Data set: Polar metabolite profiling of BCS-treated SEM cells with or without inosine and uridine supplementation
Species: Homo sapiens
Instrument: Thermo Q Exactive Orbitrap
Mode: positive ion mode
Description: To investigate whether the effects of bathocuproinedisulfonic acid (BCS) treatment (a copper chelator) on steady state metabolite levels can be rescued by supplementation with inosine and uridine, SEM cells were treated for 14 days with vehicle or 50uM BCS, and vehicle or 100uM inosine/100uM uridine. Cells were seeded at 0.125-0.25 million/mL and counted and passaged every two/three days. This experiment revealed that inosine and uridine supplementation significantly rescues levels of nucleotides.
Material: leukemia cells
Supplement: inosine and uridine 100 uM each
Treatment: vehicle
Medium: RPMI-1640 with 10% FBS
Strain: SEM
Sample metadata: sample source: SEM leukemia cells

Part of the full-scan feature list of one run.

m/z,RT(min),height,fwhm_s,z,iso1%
90.091,7.53,2.9e5,23,-,-
405.100,7.53,2.4e5,46,-,-
311.108,7.53,2.2e5,20,-,-
265.066,7.53,2.1e5,10,-,-
502.244,7.53,2.0e5,28,-,-
308.069,7.53,2.0e5,16,-,-
292.102,7.53,2.0e5,23,-,-
79.228,7.53,2.0e5,7,-,-
457.139,7.53,1.1e5,8,-,-
257.995,7.55,5.4e5,5,-,-
147.029,7.55,5.0e5,13,-,-
312.092,7.55,4.5e5,14,-,-
371.041,7.55,4.1e5,23,-,-
143.034,7.55,4.0e5,15,-,-
458.123,7.55,3.7e5,14,-,-
71.073,7.55,3.6e5,11,-,-
389.056,7.55,3.5e5,14,-,-
111.008,7.55,3.2e5,16,-,-
335.091,7.55,2.7e5,27,-,-
317.047,7.55,2.5e5,29,-,-
656.068,7.55,2.3e5,11,-,-
198.149,7.55,2.1e5,120,-,-
338.086,7.55,2.1e5,18,-,-
452.044,7.55,1.9e5,14,-,-
178.071,7.55,1.8e5,34,-,-
169.050,7.55,1.8e5,11,-,-
238.091,7.55,1.3e5,46,-,-
236.076,7.57,5.7e5,14,-,-
268.102,7.57,5.6e5,15,-,-
173.045,7.57,3.3e5,15,-,-
433.095,7.57,3.2e5,12,-,-
194.085,7.57,3.0e5,30,-,-
215.055,7.57,2.9e5,10,-,-
441.131,7.57,2.7e5,22,-,-
253.092,7.57,2.6e5,18,-,-
208.082,7.57,2.6e5,13,-,-
191.055,7.57,2.5e5,10,-,-
85.028,7.57,2.4e5,11,-,-
214.071,7.57,2.3e5,21,-,-
219.057,7.57,2.2e5,29,-,-
157.013,7.57,2.1e5,15,-,-
415.028,7.57,2.0e5,17,-,-
248.040,7.57,2.0e5,12,-,-
97.028,7.57,2.0e5,13,-,-
217.082,7.57,1.8e5,29,-,-
420.319,7.57,1.7e5,99,-,-
125.071,7.57,1.7e5,37,-,-
131.034,7.57,1.6e5,15,-,-
664.057,7.57,1.5e5,7,-,-
315.069,7.57,1.5e5,8,-,-
174.998,7.57,1.4e5,21,-,-
123.044,7.57,1.4e5,7,-,-
337.329,7.57,1.3e5,16,-,-
548.504,7.57,1.3e5,115,-,-
282.279,7.57,1.3e5,9,-,-
191.066,7.59,6.4e5,53,-,-
283.049,7.59,6.2e5,14,-,-
707.075,7.59,5.5e5,13,-,-
144.029,7.59,5.2e5,15,-,-
231.047,7.59,4.8e5,17,-,-
337.094,7.59,4.3e5,29,-,-
358.072,7.59,4.1e5,17,-,-
721.053,7.59,4.0e5,10,-,-
658.065,7.59,3.2e5,11,-,-
142.050,7.59,2.8e5,34,-,-
428.139,7.59,2.7e5,23,-,-
214.180,7.59,2.7e5,127,-,-
131.162,7.59,2.6e5,51,-,-
220.118,7.59,2.5e5,9,-,-
162.040,7.59,2.4e5,14,-,-
197.056,7.59,2.4e5,15,-,-
79.007,7.59,2.4e5,10,-,-
79.229,7.59,2.4e5,9,-,-
605.062,7.59,2.3e5,13,-,-
227.055,7.59,2.1e5,18,-,-
230.046,7.59,2.1e5,8,-,-
166.062,7.59,2.0e5,15,-,-
204.087,7.59,1.7e5,18,-,-
403.084,7.59,1.6e5,52,-,-
554.056,7.59,1.5e5,9,-,-
112.087,7.59,1.2e5,126,-,-
450.047,7.61,6.9e5,11,-,-
442.059,7.61,6.8e5,13,-,-
287.043,7.61,6.5e5,13,-,-
323.094,7.61,5.9e5,20,-,-
415.084,7.61,5.4e5,13,-,-
288.055,7.61,5.1e5,10,-,-
243.050,7.61,4.6e5,16,-,-
141.018,7.61,4.1e5,10,-,-
167.045,7.61,3.8e5,15,-,-
660.063,7.61,3.5e5,11,-,-
444.134,7.61,3.2e5,17,-,-
286.113,7.61,3.2e5,17,-,-
335.037,7.61,3.1e5,18,-,-
181.038,7.61,3.0e5,10,-,-
279.071,7.61,3.0e5,16,-,-
414.123,7.61,2.9e5,23,-,-
552.060,7.61,2.7e5,11,-,-
289.041,7.61,2.5e5,10,-,-
204.050,7.61,2.5e5,15,-,-
